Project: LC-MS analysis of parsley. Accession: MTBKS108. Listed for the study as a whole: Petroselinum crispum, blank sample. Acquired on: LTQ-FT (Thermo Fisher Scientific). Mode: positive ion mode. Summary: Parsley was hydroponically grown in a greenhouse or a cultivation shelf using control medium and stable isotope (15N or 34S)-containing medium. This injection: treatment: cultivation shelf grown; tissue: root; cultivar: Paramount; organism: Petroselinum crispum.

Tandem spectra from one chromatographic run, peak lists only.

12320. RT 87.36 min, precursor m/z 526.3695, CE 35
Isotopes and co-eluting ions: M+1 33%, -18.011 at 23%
372.340 | 2263
384.309 | 1854
398.340 | 5790
400.370 | 2507
412.342 | 2734
427.328 | 1832
428.380 | 1605
470.525 | 5390
498.501 | 4401
508.446 | 9999

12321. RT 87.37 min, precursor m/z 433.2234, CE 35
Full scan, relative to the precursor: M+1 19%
355.190 | 9999
373.283 | 1782
383.328 | 3308
397.097 | 2328
401.283 | 1741
408.119 | 2167
409.057 | 1605
410.250 | 1788
415.267 | 4450
417.430 | 1897

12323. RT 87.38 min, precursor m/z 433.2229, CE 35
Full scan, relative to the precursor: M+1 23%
334.295 | 1374
355.116 | 9999
373.271 | 2195
383.295 | 3540
397.198 | 4057
401.322 | 1997
407.965 | 1857
414.480 | 1842
415.301 | 5170
418.421 | 1351

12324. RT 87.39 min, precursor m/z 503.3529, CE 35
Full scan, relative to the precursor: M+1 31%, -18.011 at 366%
299.279 | 1169
343.293 | 1454
357.175 | 869
358.273 | 806
361.318 | 1445
375.396 | 867
377.435 | 798
447.505 | 840
475.570 | 1031
485.443 | 9999

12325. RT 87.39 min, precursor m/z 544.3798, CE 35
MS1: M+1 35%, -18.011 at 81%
400.289 | 688
416.459 | 2820
430.181 | 967
434.530 | 1052
445.417 | 917
488.474 | 848
498.446 | 2346
515.618 | 696
516.628 | 1055
526.456 | 9999

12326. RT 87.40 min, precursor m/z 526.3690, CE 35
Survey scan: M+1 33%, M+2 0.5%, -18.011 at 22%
372.364 | 1885
384.361 | 2378
398.467 | 4846
400.385 | 2438
412.432 | 3300
467.505 | 1816
470.472 | 4768
480.454 | 1907
498.454 | 4834
508.405 | 9999

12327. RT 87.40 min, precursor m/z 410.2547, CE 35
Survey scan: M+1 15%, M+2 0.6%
284.279 | 3352
311.245 | 3137
312.280 | 2800
325.375 | 4106
379.143 | 9999
382.354 | 3149
384.096 | 7582
385.053 | 3217
392.360 | 3794
393.264 | 2317

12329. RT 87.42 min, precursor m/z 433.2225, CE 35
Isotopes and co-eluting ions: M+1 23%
323.281 | 996
327.320 | 910
355.255 | 9999
371.205 | 971
373.245 | 3042
383.275 | 3911
387.336 | 917
397.329 | 2237
401.293 | 1437
415.360 | 4126

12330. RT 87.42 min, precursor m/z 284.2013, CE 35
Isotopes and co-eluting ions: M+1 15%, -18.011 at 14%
130.075 | 2253
156.045 | 3132
157.037 | 9999
186.068 | 1810
199.080 | 1477
200.113 | 2522
242.221 | 1352
254.199 | 1109
256.188 | 7089
266.219 | 1312

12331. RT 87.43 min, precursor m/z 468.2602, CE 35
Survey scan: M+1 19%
341.306 | 4382
355.365 | 3313
368.312 | 3811
369.291 | 9999
370.342 | 2374
382.469 | 2732
383.356 | 4301
397.388 | 2380
439.393 | 4580
449.397 | 6323

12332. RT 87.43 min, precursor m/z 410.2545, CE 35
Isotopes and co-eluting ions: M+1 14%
241.078 | 465
259.221 | 468
310.285 | 222
311.389 | 262
312.177 | 244
379.088 | 9999
382.333 | 234
385.166 | 435
391.382 | 796
392.361 | 690

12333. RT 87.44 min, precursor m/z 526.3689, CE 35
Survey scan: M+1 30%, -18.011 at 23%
384.433 | 2846
398.335 | 5312
400.423 | 2834
412.355 | 3840
428.412 | 1941
470.554 | 2595
480.578 | 1966
484.242 | 2014
498.510 | 4948
508.525 | 9999

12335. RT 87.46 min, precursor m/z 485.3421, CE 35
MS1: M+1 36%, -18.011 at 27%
343.337 | 4045
357.262 | 2108
359.344 | 4121
369.314 | 1900
373.278 | 2247
386.311 | 2042
387.344 | 3567
401.388 | 2275
457.447 | 5595
467.429 | 9999

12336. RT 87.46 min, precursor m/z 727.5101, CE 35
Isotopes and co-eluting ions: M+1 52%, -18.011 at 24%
571.428 | 1235
573.619 | 1269
581.497 | 1311
585.521 | 1243
599.432 | 6142
601.504 | 1517
671.714 | 3286
681.622 | 1371
699.625 | 3017
709.510 | 9999

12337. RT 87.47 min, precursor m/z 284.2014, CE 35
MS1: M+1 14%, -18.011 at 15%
130.007 | 2352
156.028 | 3161
157.017 | 9999
186.030 | 2027
199.074 | 1476
200.130 | 2871
242.162 | 1559
254.215 | 1235
256.185 | 7314
266.230 | 1376

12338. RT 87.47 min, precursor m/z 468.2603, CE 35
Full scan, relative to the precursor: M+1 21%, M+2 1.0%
355.398 | 3757
368.326 | 3808
369.322 | 9999
370.339 | 2619
383.374 | 5556
397.465 | 3066
439.383 | 5258
440.514 | 3071
449.435 | 5278
450.458 | 3227

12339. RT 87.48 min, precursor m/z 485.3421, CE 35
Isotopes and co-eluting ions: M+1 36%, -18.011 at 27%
343.387 | 3991
359.293 | 4377
373.311 | 3217
386.392 | 2719
387.336 | 6132
401.390 | 3091
457.415 | 6703
458.519 | 3857
467.418 | 9999
468.394 | 7441

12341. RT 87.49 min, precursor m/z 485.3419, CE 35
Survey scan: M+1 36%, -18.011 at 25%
341.360 | 1749
343.253 | 3484
357.332 | 2763
359.359 | 4077
369.349 | 1828
386.365 | 2198
387.324 | 4033
401.432 | 2401
457.466 | 6240
467.410 | 9999

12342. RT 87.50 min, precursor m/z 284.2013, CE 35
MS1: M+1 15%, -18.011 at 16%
129.989 | 2221
156.046 | 3220
157.025 | 9999
186.040 | 2242
199.060 | 1808
200.093 | 2832
242.222 | 1456
254.189 | 1315
256.146 | 7963
266.212 | 1439

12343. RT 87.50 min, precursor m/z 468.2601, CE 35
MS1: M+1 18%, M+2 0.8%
325.172 | 5024
341.354 | 7294
355.220 | 5576
368.287 | 6122
369.329 | 9999
370.356 | 6327
383.319 | 7060
439.477 | 8344
449.440 | 6323
450.478 | 6030

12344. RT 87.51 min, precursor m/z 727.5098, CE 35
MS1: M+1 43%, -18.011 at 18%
573.399 | 1621
581.631 | 963
585.497 | 1611
599.456 | 3415
653.725 | 1117
671.077 | 1455
671.720 | 3337
681.580 | 1677
699.582 | 3025
709.607 | 9999

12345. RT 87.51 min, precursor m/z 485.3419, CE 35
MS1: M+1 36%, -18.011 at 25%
343.318 | 5678
359.297 | 6015
369.430 | 3237
387.319 | 8725
388.367 | 3569
401.438 | 4050
457.484 | 6703
458.529 | 4897
467.398 | 9892
468.414 | 9999

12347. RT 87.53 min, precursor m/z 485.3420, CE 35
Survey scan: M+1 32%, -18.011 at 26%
343.269 | 3479
357.372 | 2837
359.353 | 3066
369.401 | 2191
373.333 | 2262
386.197 | 1982
387.399 | 3742
401.355 | 2905
457.434 | 6010
467.508 | 9999

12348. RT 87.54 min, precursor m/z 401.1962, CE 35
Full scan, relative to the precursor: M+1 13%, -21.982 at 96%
140.964 | 4057
155.019 | 5473
243.173 | 4782
303.195 | 4299
313.279 | 7450
317.251 | 4704
331.116 | 4680
339.269 | 4772
341.269 | 9999
383.283 | 9477

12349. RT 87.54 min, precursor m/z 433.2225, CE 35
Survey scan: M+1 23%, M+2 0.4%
355.176 | 9999
356.140 | 6308
373.271 | 4030
374.220 | 2030
383.205 | 3723
397.220 | 2413
398.264 | 1961
402.406 | 2885
415.199 | 9340
416.281 | 6381

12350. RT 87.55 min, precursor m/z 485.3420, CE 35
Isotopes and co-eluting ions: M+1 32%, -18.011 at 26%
331.221 | 2707
341.309 | 2798
343.248 | 3357
357.423 | 2780
359.325 | 4836
387.337 | 6586
457.421 | 6044
458.450 | 3986
467.398 | 9091
468.450 | 9999

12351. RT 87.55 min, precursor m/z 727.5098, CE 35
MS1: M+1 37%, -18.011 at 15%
573.536 | 1505
583.468 | 1154
599.502 | 4336
601.603 | 1553
628.624 | 1141
667.402 | 1333
671.609 | 3693
681.692 | 1993
699.645 | 3410
709.571 | 9999

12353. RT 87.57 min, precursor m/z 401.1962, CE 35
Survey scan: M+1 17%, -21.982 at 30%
155.005 | 5746
168.967 | 4389
243.110 | 4001
313.295 | 6850
317.139 | 5546
331.150 | 3830
339.330 | 3984
341.212 | 4375
355.284 | 4174
383.161 | 9999

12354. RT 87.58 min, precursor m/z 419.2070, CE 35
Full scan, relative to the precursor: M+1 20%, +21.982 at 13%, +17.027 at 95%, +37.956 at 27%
151.004 | 4221
169.104 | 2010
207.237 | 1561
231.016 | 4262
255.116 | 2015
257.279 | 1162
307.295 | 1063
359.415 | 1200
400.187 | 3271
401.289 | 9999

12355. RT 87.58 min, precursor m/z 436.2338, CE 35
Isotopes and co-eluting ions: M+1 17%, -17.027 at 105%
282.227 | 865
308.862 | 859
311.186 | 808
372.244 | 3134
398.765 | 1267
401.357 | 1361
404.159 | 1308
408.124 | 951
418.485 | 9999
419.223 | 8520

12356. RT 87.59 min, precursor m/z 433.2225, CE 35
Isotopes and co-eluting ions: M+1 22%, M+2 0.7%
355.144 | 9999
356.213 | 5966
373.289 | 3388
383.436 | 2240
397.303 | 2438
401.310 | 1999
402.298 | 5004
403.344 | 2005
415.258 | 7333
416.309 | 4746

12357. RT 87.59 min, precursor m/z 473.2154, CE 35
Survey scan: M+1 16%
337.297 | 271
353.269 | 1094
367.387 | 227
383.218 | 1276
389.285 | 223
413.327 | 8183
441.095 | 261
454.837 | 3381
455.440 | 9999

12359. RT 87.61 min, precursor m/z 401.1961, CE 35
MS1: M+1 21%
154.982 | 6679
169.098 | 4792
243.145 | 5019
283.262 | 4321
313.307 | 8905
317.278 | 6064
331.253 | 4135
339.295 | 4477
355.346 | 4995
383.137 | 9999

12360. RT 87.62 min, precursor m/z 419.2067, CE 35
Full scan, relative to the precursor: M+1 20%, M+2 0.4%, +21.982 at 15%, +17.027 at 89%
150.969 | 5703
169.021 | 3100
207.155 | 1465
229.208 | 1553
231.041 | 6318
255.111 | 3742
358.427 | 2246
386.335 | 1658
389.076 | 1786
401.365 | 9999

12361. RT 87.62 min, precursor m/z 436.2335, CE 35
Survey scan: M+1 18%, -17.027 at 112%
280.993 | 442
282.248 | 485
357.123 | 562
358.148 | 455
372.423 | 1134
401.277 | 1810
404.363 | 567
417.849 | 2005
418.879 | 9999
426.773 | 926

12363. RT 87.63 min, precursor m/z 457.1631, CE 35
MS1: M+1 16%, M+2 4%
195.238 | 1103
280.190 | 1033
281.329 | 1452
393.098 | 2042
396.430 | 1803
397.295 | 3310
438.307 | 1102
439.470 | 9999
447.874 | 2153
455.511 | 1031

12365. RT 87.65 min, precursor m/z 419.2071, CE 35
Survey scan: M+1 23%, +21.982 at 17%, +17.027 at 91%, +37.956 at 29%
150.949 | 6533
168.970 | 2342
207.216 | 2088
231.070 | 8114
255.185 | 1992
307.116 | 900
323.135 | 1001
359.414 | 1367
400.388 | 1731
401.276 | 9999

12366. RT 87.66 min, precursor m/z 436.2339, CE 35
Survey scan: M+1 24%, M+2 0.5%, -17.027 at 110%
323.368 | 1223
348.205 | 1487
351.022 | 1471
372.324 | 4323
401.285 | 1324
403.337 | 1215
417.391 | 4980
418.339 | 7548
419.150 | 9999
427.058 | 1418

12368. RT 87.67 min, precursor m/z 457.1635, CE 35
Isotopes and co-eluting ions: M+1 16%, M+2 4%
202.923 | 2573
205.253 | 2646
257.316 | 2671
321.341 | 4065
331.296 | 2595
357.364 | 5268
396.250 | 9999
397.415 | 3906
412.329 | 2688
439.404 | 8876

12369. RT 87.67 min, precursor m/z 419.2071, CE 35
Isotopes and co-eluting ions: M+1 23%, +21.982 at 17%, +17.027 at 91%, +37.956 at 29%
151.005 | 5922
168.980 | 1997
189.162 | 1416
207.207 | 1136
230.971 | 9999
232.022 | 954
255.087 | 3647
307.105 | 1128
401.311 | 5263
402.318 | 3728

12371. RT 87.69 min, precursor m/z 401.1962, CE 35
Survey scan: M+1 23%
141.009 | 4631
155.076 | 7333
169.048 | 5439
211.143 | 4279
243.186 | 5385
313.207 | 9999
317.151 | 7436
331.092 | 5053
355.234 | 5043
383.184 | 9965

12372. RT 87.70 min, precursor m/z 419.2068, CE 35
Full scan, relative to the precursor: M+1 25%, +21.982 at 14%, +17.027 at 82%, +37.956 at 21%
150.981 | 5898
168.921 | 3191
189.102 | 1176
207.238 | 1804
230.985 | 9999
255.148 | 2832
307.204 | 1161
359.337 | 1106
401.226 | 3515
402.400 | 2866

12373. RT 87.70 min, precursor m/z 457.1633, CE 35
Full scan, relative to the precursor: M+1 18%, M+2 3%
236.018 | 1334
298.255 | 1427
300.178 | 1335
371.224 | 1660
396.291 | 3325
426.220 | 1777
428.304 | 1545
439.327 | 9999
440.455 | 1407
448.386 | 4563

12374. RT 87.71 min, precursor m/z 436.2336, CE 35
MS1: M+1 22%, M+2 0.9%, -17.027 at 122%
261.308 | 521
314.371 | 509
372.263 | 3027
373.285 | 986
376.711 | 601
391.297 | 520
401.230 | 2668
418.447 | 6127
419.272 | 9999
420.220 | 521

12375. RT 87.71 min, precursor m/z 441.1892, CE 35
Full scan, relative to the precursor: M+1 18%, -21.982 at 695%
198.986 | 1032
302.983 | 1213
367.948 | 649
381.326 | 2676
397.390 | 506
423.155 | 9999
424.266 | 944
431.456 | 300

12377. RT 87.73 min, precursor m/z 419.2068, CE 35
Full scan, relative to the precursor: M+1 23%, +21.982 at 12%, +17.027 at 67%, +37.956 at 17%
150.980 | 6576
169.044 | 3930
207.201 | 1778
230.997 | 9999
247.066 | 718
255.114 | 3444
281.111 | 763
391.317 | 716
401.184 | 4636
402.366 | 1506

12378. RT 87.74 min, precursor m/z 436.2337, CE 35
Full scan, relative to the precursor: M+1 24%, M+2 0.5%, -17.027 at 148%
177.048 | 959
273.821 | 771
352.368 | 770
372.422 | 1664
373.410 | 2359
391.038 | 1550
401.274 | 2456
418.462 | 9999
419.356 | 8608
420.138 | 1178

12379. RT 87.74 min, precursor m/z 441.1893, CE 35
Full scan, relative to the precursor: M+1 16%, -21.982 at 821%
199.052 | 1537
303.065 | 1334
335.226 | 220
367.933 | 623
381.204 | 2151
385.044 | 251
393.210 | 313
405.220 | 241
423.189 | 9999
424.198 | 1111

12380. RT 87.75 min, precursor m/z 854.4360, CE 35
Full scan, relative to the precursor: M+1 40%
534.317 | 2944
539.732 | 3132
638.021 | 2330
645.047 | 4355
687.619 | 2323
769.791 | 2473
821.809 | 5742
822.523 | 5053
835.680 | 7011
836.366 | 9999

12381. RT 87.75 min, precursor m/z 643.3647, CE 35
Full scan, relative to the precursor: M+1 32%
369.377 | 1400
383.232 | 1400
439.353 | 1400
453.379 | 1359
467.420 | 8158
471.474 | 1760
545.359 | 1356
559.420 | 2551
583.503 | 3156
625.414 | 9999

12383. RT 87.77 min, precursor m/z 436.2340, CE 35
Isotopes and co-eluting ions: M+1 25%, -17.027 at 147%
241.015 | 648
329.210 | 1289
331.245 | 793
351.198 | 641
352.069 | 706
390.288 | 742
401.266 | 1916
418.475 | 7992
419.218 | 9999
420.267 | 1200

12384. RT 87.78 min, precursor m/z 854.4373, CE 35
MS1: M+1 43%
450.506 | 4358
539.449 | 4338
564.562 | 6305
578.173 | 5002
579.361 | 4672
707.555 | 7288
724.068 | 7933
809.705 | 4675
835.840 | 9999
836.628 | 4327

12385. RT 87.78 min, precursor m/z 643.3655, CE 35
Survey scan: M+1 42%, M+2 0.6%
355.282 | 1765
369.420 | 1838
453.503 | 2051
467.418 | 8525
471.502 | 2514
545.512 | 1570
559.468 | 2092
583.424 | 4179
615.509 | 2156
625.486 | 9999

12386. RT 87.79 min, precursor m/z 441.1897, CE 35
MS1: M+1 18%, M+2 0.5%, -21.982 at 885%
199.144 | 1245
303.138 | 1673
367.997 | 234
381.318 | 2680
393.457 | 271
395.456 | 213
423.255 | 9999
424.156 | 922

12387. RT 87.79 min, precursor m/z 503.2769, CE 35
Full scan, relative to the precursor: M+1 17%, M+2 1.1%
375.302 | 1240
396.902 | 997
401.237 | 2430
405.448 | 853
419.115 | 3823
443.238 | 3518
456.882 | 1144
459.512 | 790
475.665 | 957
485.540 | 9999

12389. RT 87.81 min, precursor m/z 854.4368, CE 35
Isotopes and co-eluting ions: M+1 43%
497.003 | 3139
600.590 | 2778
676.780 | 3750
687.360 | 2485
706.550 | 5283
707.725 | 2323
790.250 | 2324
822.533 | 3698
834.179 | 2326
835.619 | 9999

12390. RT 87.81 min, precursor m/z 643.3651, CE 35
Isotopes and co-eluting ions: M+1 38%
467.433 | 9110
471.543 | 2651
493.292 | 2447
505.346 | 1897
555.432 | 1813
559.315 | 3335
583.516 | 6415
615.519 | 1880
624.876 | 1869
625.518 | 9999

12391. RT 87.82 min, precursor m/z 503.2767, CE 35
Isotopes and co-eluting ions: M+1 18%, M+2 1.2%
293.314 | 1476
308.980 | 1771
319.395 | 1561
401.275 | 6821
418.896 | 9999
443.184 | 4770
446.805 | 1533
465.769 | 1450
473.878 | 1710
484.970 | 2712

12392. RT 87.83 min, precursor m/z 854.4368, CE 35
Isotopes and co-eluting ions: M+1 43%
551.591 | 3508
693.353 | 5180
708.625 | 2927
713.743 | 2729
725.327 | 4228
772.801 | 3506
787.554 | 4611
792.304 | 3589
821.960 | 2685
837.517 | 9999

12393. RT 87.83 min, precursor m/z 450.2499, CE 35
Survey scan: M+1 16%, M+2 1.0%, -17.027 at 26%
230.953 | 1455
300.266 | 409
318.309 | 273
365.357 | 221
401.234 | 9999
402.318 | 307
418.417 | 594
419.191 | 3855
432.367 | 664

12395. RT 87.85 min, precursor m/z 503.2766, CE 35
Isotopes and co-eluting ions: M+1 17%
329.312 | 1251
357.300 | 1711
397.106 | 1566
401.251 | 5039
405.340 | 1445
418.739 | 4870
419.380 | 1876
432.163 | 1476
443.063 | 4650
485.407 | 9999

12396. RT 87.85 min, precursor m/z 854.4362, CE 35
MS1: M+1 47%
387.037 | 2386
493.362 | 1715
551.711 | 2517
564.481 | 1852
611.339 | 1638
689.062 | 1636
725.504 | 1930
821.711 | 1738
827.455 | 1957
836.955 | 9999

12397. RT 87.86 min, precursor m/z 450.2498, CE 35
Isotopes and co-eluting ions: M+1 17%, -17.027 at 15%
231.041 | 1532
401.234 | 9999
402.223 | 249
418.977 | 3720
432.429 | 1213
441.099 | 208

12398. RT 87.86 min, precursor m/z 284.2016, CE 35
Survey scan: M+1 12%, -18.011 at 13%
130.017 | 2406
156.014 | 3401
157.014 | 9999
157.990 | 1191
186.151 | 1897
199.099 | 1598
200.108 | 2585
254.291 | 1518
256.294 | 8319
266.125 | 1479

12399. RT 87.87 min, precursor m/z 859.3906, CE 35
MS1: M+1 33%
441.375 | 9999
470.348 | 1373
507.890 | 1965
549.444 | 2026
760.867 | 1709
769.168 | 2135
808.889 | 1688
815.686 | 1606
840.700 | 1554
841.496 | 2934

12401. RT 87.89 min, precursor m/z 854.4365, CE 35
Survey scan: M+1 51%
548.502 | 3361
602.299 | 2169
682.590 | 2486
701.814 | 2347
721.650 | 2030
754.015 | 2023
783.502 | 2025
810.690 | 2788
837.157 | 9999
837.846 | 2005

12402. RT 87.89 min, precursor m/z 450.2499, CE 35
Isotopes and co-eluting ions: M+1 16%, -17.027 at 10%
151.104 | 202
231.088 | 1686
300.369 | 561
318.259 | 202
365.259 | 425
401.256 | 9999
402.214 | 224
419.047 | 4069
431.341 | 273
432.331 | 779

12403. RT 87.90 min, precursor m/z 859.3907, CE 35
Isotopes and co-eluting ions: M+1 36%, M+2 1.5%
271.171 | 2527
441.205 | 9999
464.734 | 1744
521.133 | 2439
688.281 | 2854
784.526 | 2780
786.559 | 1769
822.186 | 2693
826.583 | 2350
841.134 | 7319

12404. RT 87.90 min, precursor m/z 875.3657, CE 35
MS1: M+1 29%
289.099 | 5605
599.828 | 5034
643.592 | 4741
687.334 | 5605
724.999 | 4982
762.834 | 4433
814.649 | 5053
817.727 | 5283
842.581 | 9779
857.629 | 9999

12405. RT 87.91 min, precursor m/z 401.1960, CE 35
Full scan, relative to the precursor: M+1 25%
155.005 | 5615
156.061 | 4050
244.162 | 4480
314.225 | 9325
318.169 | 5815
332.166 | 4465
340.226 | 4751
356.241 | 4453
384.150 | 9999
385.221 | 3713

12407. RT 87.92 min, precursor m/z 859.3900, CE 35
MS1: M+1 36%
401.305 | 3335
441.333 | 9999
510.221 | 3122
626.090 | 9486
695.276 | 4807
711.292 | 3386
730.443 | 3332
761.274 | 4028
836.656 | 3347
841.506 | 6142

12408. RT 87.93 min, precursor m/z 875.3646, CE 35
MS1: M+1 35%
301.234 | 2296
643.736 | 2412
667.675 | 2602
686.318 | 1993
689.482 | 2303
743.398 | 2751
801.197 | 2295
856.546 | 9999
857.212 | 4523
857.827 | 2301

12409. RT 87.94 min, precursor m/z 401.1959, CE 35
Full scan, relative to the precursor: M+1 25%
155.003 | 4846
155.992 | 4113
244.226 | 4191
284.225 | 3628
314.220 | 8715
318.183 | 5375
332.257 | 3838
340.125 | 5429
356.248 | 4038
384.136 | 9999

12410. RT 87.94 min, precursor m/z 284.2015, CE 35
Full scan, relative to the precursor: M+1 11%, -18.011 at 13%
130.003 | 2505
156.112 | 3567
157.040 | 9999
186.055 | 2534
199.118 | 1935
200.088 | 3142
242.234 | 1440
254.236 | 1754
256.217 | 9315
266.225 | 1520

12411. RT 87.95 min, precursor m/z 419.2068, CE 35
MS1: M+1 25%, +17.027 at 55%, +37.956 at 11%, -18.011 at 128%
151.033 | 4658
151.908 | 1721
169.009 | 2905
206.926 | 1954
230.990 | 7968
232.022 | 3906
256.123 | 1610
392.332 | 1634
402.382 | 4624
403.335 | 9999

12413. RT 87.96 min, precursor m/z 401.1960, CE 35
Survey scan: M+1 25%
155.114 | 7133
168.986 | 4975
243.190 | 5331
283.279 | 4536
313.318 | 9628
317.180 | 7856
331.182 | 4228
339.244 | 5092
355.307 | 5278
383.164 | 9999

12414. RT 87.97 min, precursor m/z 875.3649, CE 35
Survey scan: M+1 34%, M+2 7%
407.077 | 5561
539.546 | 6098
656.849 | 9999
692.553 | 6205
696.532 | 5244
701.627 | 5219
723.409 | 7802
793.778 | 5556
842.790 | 6098
856.796 | 5136

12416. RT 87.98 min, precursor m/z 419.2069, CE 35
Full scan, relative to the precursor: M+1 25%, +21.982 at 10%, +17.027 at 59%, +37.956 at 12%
151.084 | 5746
151.998 | 3388
169.097 | 2946
170.037 | 1888
231.020 | 9999
232.139 | 4267
256.082 | 3725
360.336 | 2456
402.125 | 5405
403.295 | 7245

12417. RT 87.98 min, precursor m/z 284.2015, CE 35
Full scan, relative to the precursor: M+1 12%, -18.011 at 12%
130.042 | 2722
156.044 | 3198
157.028 | 9999
186.124 | 2131
199.049 | 1866
200.137 | 2756
242.287 | 1305
254.202 | 1599
256.186 | 9403
266.213 | 1371

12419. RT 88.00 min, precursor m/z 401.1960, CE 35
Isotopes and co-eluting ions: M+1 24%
141.061 | 4216
155.091 | 6601
169.084 | 4802
243.203 | 4824
313.201 | 9149
317.153 | 6816
331.207 | 4638
339.287 | 5209
355.302 | 4497
383.227 | 9999

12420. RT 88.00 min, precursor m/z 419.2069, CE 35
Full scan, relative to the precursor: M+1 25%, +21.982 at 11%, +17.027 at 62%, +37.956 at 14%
151.042 | 6327
168.934 | 2988
207.194 | 1214
231.002 | 9999
243.151 | 1014
255.115 | 3423
323.347 | 1124
359.393 | 1438
391.415 | 827
401.342 | 8490

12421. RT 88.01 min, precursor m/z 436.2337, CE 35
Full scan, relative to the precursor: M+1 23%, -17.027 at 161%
149.068 | 1839
268.260 | 1626
304.915 | 2108
347.387 | 1437
375.314 | 2272
417.310 | 7817
418.302 | 9999
419.110 | 3364
420.316 | 1792
426.949 | 2489

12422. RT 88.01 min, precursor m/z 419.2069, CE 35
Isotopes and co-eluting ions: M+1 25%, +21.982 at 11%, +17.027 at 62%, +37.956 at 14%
150.976 | 7397
151.915 | 2118
169.020 | 3051
221.161 | 1328
231.006 | 7743
232.033 | 9999
255.928 | 1926
300.246 | 1108
402.394 | 6005
403.301 | 7763

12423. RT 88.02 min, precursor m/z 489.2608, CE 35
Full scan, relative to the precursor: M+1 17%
276.997 | 995
345.161 | 1160
347.039 | 2798
431.326 | 1076
439.470 | 1404
447.414 | 1323
448.386 | 3491
460.229 | 1028
471.376 | 9999
474.505 | 2147

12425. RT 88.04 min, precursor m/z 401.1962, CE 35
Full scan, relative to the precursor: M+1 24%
155.024 | 7836
169.097 | 5082
243.113 | 5429
283.180 | 4782
313.220 | 9472
317.160 | 7123
331.179 | 5493
339.267 | 4963
355.228 | 5019
383.153 | 9999

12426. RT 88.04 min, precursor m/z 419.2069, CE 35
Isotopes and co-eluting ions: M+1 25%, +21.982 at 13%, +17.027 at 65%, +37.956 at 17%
151.033 | 5864
169.043 | 2993
207.141 | 1365
230.918 | 7699
255.036 | 2971
307.127 | 1510
323.281 | 1147
391.442 | 955
400.412 | 1121
401.231 | 9999

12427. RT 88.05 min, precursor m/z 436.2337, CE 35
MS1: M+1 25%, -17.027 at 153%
226.987 | 1374
266.011 | 788
352.273 | 1042
386.400 | 2084
401.377 | 2057
407.257 | 972
417.417 | 2890
418.504 | 9999
419.258 | 4033
422.148 | 1122

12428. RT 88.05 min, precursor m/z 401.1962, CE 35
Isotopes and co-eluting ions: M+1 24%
141.011 | 4599
155.029 | 7836
169.126 | 5488
229.153 | 4653
243.196 | 5331
303.145 | 4628
313.214 | 9657
317.205 | 7143
339.255 | 4680
383.163 | 9999

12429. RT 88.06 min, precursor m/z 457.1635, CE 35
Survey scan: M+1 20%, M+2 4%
233.247 | 2102
285.244 | 2087
305.231 | 3005
327.731 | 2024
369.399 | 3042
371.228 | 3369
397.446 | 2636
421.147 | 3679
438.406 | 6913
439.422 | 9999

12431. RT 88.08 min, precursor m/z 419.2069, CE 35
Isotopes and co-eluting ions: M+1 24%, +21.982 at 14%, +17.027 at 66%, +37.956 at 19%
150.996 | 5322
168.925 | 2275
189.144 | 1008
207.106 | 1180
231.008 | 7626
255.113 | 2090
323.150 | 1271
357.260 | 584
359.291 | 1182
401.212 | 9999

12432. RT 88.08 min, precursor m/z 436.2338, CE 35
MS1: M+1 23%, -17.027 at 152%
268.299 | 543
309.150 | 553
348.062 | 781
359.221 | 1765
386.254 | 859
390.862 | 634
401.256 | 3095
417.389 | 1534
418.375 | 4743
419.080 | 9999

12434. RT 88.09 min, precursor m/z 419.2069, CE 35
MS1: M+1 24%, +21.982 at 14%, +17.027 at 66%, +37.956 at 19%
151.001 | 7753
169.000 | 1654
189.097 | 1383
207.177 | 1449
231.042 | 9999
232.070 | 1572
255.089 | 2722
359.058 | 1276
401.269 | 3232
402.269 | 2883

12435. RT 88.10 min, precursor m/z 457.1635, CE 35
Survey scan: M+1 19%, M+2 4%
288.171 | 2510
289.181 | 3242
329.378 | 2435
359.312 | 2279
379.309 | 1900
400.285 | 2164
409.263 | 1964
438.166 | 4028
439.432 | 9999
447.780 | 2510

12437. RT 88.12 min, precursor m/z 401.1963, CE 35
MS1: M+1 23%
141.020 | 4572
155.072 | 7568
169.048 | 5239
243.079 | 5507
303.135 | 4902
313.240 | 9882
317.182 | 7040
339.204 | 4587
355.219 | 4631
383.146 | 9999

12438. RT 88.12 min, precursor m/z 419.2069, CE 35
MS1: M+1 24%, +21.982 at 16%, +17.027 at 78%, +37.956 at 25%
150.915 | 6005
169.039 | 3791
207.112 | 1332
231.042 | 9999
232.047 | 2602
243.228 | 1118
255.059 | 2575
360.338 | 2522
401.274 | 3208
402.281 | 5424

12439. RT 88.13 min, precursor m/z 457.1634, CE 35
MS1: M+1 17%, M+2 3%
263.229 | 1356
297.258 | 1422
317.351 | 1885
347.078 | 2153
396.134 | 2658
397.783 | 1703
420.432 | 1980
425.254 | 2066
438.500 | 5834
439.295 | 9999

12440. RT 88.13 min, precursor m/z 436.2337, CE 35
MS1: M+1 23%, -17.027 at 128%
227.197 | 914
259.031 | 1104
289.271 | 987
376.308 | 2907
391.756 | 819
402.161 | 1396
404.287 | 849
409.476 | 1603
419.403 | 9999
420.125 | 9701

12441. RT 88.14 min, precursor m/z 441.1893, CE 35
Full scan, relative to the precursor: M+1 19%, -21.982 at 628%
198.846 | 1362
263.292 | 396
303.035 | 1866
367.969 | 1827
381.244 | 3947
383.422 | 561
397.247 | 467
403.462 | 385
423.311 | 9999
431.824 | 333

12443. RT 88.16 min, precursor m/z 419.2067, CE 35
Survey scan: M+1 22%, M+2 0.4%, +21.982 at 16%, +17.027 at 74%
151.058 | 6230
168.930 | 2961
189.185 | 1921
231.083 | 9193
231.990 | 2416
255.096 | 2289
273.246 | 2407
300.199 | 1577
401.225 | 4340
402.280 | 9999

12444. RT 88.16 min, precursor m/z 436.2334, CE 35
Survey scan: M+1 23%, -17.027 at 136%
227.095 | 2610
375.935 | 4360
386.008 | 666
401.367 | 837
402.239 | 1160
403.833 | 2649
405.228 | 1043
418.419 | 5068
419.260 | 9999
420.132 | 3735

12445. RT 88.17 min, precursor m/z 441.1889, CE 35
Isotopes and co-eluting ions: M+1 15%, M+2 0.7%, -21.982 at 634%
198.978 | 1930
248.147 | 465
303.152 | 687
315.241 | 483
367.919 | 1130
370.207 | 408
381.236 | 2995
385.790 | 464
413.396 | 951
423.359 | 9999

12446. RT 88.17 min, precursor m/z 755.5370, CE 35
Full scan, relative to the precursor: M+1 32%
220.882 | 1675
269.136 | 1327
479.486 | 1987
619.815 | 1699
703.883 | 1609
719.421 | 1694
723.813 | 1704
731.445 | 3466
736.513 | 4160
737.298 | 9999

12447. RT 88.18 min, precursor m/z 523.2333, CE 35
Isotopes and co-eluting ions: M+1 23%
177.108 | 2087
246.015 | 964
337.403 | 3493
338.279 | 1012
376.932 | 1382
477.434 | 1094
492.369 | 1398
501.460 | 2053
504.300 | 6635
505.231 | 9999

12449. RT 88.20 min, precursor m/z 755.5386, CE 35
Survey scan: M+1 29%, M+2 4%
365.803 | 2229
499.343 | 2385
551.388 | 2226
690.422 | 2676
695.436 | 3486
702.472 | 2063
716.960 | 2571
719.666 | 2898
736.291 | 2566
737.571 | 9999

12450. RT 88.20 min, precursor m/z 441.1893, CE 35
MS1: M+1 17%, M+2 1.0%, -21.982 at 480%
303.252 | 1013
329.840 | 1086
367.898 | 2605
379.373 | 631
381.064 | 2088
390.094 | 747
395.265 | 699
412.382 | 798
413.288 | 834
423.219 | 9999

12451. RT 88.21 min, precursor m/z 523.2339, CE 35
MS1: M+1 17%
177.105 | 3261
337.219 | 992
338.372 | 1980
339.409 | 1476
389.419 | 1003
491.316 | 898
495.570 | 1166
504.415 | 4067
505.366 | 9999
514.390 | 1466

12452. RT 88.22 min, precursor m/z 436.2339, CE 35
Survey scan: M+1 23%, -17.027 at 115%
193.088 | 2436
227.068 | 5839
376.283 | 3989
391.322 | 1719
392.286 | 1709
404.040 | 4631
418.412 | 3967
419.270 | 9999
420.182 | 7089
428.384 | 1149

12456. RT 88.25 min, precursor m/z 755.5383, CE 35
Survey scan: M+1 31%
347.111 | 3418
429.363 | 3625
535.850 | 3437
539.405 | 5063
564.569 | 5053
586.240 | 6191
701.514 | 7221
737.533 | 9999
738.710 | 4121
746.157 | 5200

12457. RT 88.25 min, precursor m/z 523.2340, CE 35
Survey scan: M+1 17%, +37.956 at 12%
184.007 | 1440
337.322 | 3752
338.333 | 1971
390.788 | 1422
443.345 | 1142
459.517 | 1456
504.174 | 8485
505.082 | 9999
505.736 | 2081
514.176 | 1983

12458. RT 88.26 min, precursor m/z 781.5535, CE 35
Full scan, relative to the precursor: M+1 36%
333.315 | 1528
521.758 | 1527
620.311 | 1733
681.190 | 2254
737.421 | 2132
738.485 | 1546
744.539 | 1595
749.528 | 9999
763.380 | 6235
764.568 | 2917

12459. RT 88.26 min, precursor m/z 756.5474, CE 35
449.545 | 3176
497.179 | 2322
503.228 | 2658
572.299 | 2651
626.151 | 3386
635.978 | 5507
715.459 | 2956
720.089 | 3952
725.145 | 3881
738.429 | 9999

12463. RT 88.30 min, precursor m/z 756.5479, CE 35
438.429 | 1741
479.058 | 2030
499.394 | 1562
583.016 | 1892
610.454 | 1737
660.412 | 2016
696.784 | 1805
709.378 | 2085
738.141 | 9999
739.289 | 3017

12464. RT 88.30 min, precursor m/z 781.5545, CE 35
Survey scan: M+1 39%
437.184 | 1330
501.857 | 1774
634.246 | 1335
649.366 | 2323
681.478 | 1233
746.317 | 1233
749.449 | 9999
762.018 | 1421
762.978 | 5717
763.705 | 4628

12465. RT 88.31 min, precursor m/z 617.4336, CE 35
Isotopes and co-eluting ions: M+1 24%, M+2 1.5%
391.482 | 237
567.569 | 1958
585.417 | 9999
599.417 | 451

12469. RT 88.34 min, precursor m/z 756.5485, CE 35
499.483 | 5248
645.672 | 4904
664.264 | 5200
702.439 | 6908
706.145 | 4956
711.624 | 9999
714.993 | 4663
737.163 | 6371
738.437 | 4956
746.757 | 9677

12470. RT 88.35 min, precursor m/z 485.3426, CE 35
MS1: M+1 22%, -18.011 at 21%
233.141 | 1435
247.193 | 1319
279.311 | 1362
341.403 | 2312
343.211 | 2507
359.270 | 2812
387.328 | 2430
453.375 | 3391
457.416 | 5302
467.518 | 9999

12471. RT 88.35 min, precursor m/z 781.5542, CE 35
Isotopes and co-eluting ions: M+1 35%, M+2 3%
502.064 | 1985
650.558 | 1263
713.562 | 1460
728.404 | 1706
731.706 | 1671
734.928 | 1352
749.571 | 9999
763.392 | 7450
765.608 | 1343
769.428 | 1385

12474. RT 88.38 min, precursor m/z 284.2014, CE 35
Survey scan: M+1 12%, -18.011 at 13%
130.060 | 2209
156.027 | 3086
157.011 | 9882
158.101 | 1440
186.041 | 2246
199.101 | 1758
200.123 | 3718
242.236 | 2046
254.194 | 1537
256.288 | 9999
